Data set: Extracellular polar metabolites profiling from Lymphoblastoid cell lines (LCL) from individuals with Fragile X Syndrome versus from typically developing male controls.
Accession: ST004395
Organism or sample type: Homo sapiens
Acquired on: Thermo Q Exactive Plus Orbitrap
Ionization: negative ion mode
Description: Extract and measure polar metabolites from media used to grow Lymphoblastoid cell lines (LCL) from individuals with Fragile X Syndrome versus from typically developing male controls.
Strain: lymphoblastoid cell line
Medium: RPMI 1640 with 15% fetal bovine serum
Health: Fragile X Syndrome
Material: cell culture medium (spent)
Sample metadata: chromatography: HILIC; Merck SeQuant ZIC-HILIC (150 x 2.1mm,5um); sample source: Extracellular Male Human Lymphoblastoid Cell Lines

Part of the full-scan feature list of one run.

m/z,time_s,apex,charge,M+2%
188.057,837,9.2e4,-,-
151.050,837,8.5e4,-,-
174.066,837,8.3e4,-,-
134.071,837,7.6e4,-,-
205.073,837,7.5e4,-,-
203.093,837,7.3e4,-,-
147.030,837,7.2e4,-,-
213.089,837,6.8e4,-,-
160.062,837,6.7e4,-,-
162.078,837,6.6e4,-,-
203.057,837,6.6e4,-,-
104.024,837,6.5e4,-,-
174.078,837,6.5e4,-,-
196.062,837,6.5e4,-,-
146.054,837,6.5e4,-,-
151.062,837,6.1e4,-,-
212.094,837,6.0e4,-,-
199.073,837,6.0e4,-,-
193.072,837,5.9e4,-,-
229.084,837,5.8e4,-,-
137.046,837,5.8e4,-,-
159.030,837,5.4e4,-,-
135.019,837,5.3e4,-,-
191.093,837,5.2e4,-,-
169.051,837,5.0e4,-,-
149.035,837,4.9e4,-,-
217.073,837,4.9e4,-,-
165.077,837,4.8e4,-,-
230.104,837,4.7e4,-,-
170.046,837,4.6e4,-,-
176.082,837,4.6e4,-,-
135.067,837,4.5e4,-,-
177.041,837,4.4e4,-,-
176.057,837,4.3e4,-,-
190.061,837,4.2e4,-,-
98.035,839,5.8e4,-,-
134.894,843,2.6e5,-,-
176.941,843,5.7e4,-,-
146.054,843,4.5e4,-,-
96.976,845,1.4e5,-,-
196.062,845,5.6e4,-,-
94.003,845,5.0e4,-,-
74.992,848,2.1e5,-,-
93.000,848,5.1e4,-,-
90.932,849,2.1e5,-,-
129.091,854,2.2e5,1,-
143.107,856,3.0e5,-,-
91.029,861,3.3e5,-,-
81.044,861,2.0e5,-,-
150.066,861,1.6e5,-,-
205.072,861,7.0e4,-,-
147.030,861,5.6e4,-,-
203.093,861,5.4e4,-,-
169.051,861,5.4e4,-,-
89.013,861,5.3e4,-,-
176.046,861,5.2e4,-,-
146.054,861,4.3e4,-,-
253.084,861,4.3e4,-,-
149.035,861,4.2e4,-,-
132.019,862,4.4e4,-,-
91.029,865,3.4e5,-,-
158.035,867,7.2e4,-,-
74.992,868,2.2e5,-,-
91.029,870,2.9e5,-,-
129.091,870,2.2e5,-,-
96.984,874,4.9e4,-,-
74.992,876,2.1e5,-,-
150.066,878,2.1e5,-,-
133.065,878,4.7e4,-,-
94.003,883,8.4e4,-,-
98.035,883,4.2e4,-,-
143.107,884,3.3e5,-,-
174.078,884,5.8e4,-,-
134.894,886,2.6e5,-,-
137.046,886,6.2e4,-,-
96.976,892,1.5e5,-,-
91.029,893,3.5e5,-,-
121.028,896,3.4e5,-,-
118.040,897,3.3e5,-,-
196.062,897,8.4e4,-,-
94.003,897,7.2e4,-,-
183.067,897,6.5e4,-,-
200.057,897,6.3e4,-,-
225.089,897,6.1e4,-,-
211.073,897,5.1e4,-,-
158.071,897,5.0e4,-,-
146.054,897,4.9e4,-,-
185.046,897,4.6e4,-,-
220.083,897,4.2e4,-,-
136.050,899,3.3e5,-,-
121.051,899,2.9e5,-,-
135.030,899,8.3e4,-,-
147.030,899,7.7e4,-,-
89.013,899,7.6e4,-,-
117.020,899,7.5e4,-,-
200.094,899,6.5e4,-,-
158.035,899,6.3e4,-,-
174.078,899,6.2e4,-,-
199.062,899,6.1e4,-,-
217.073,899,5.7e4,-,-
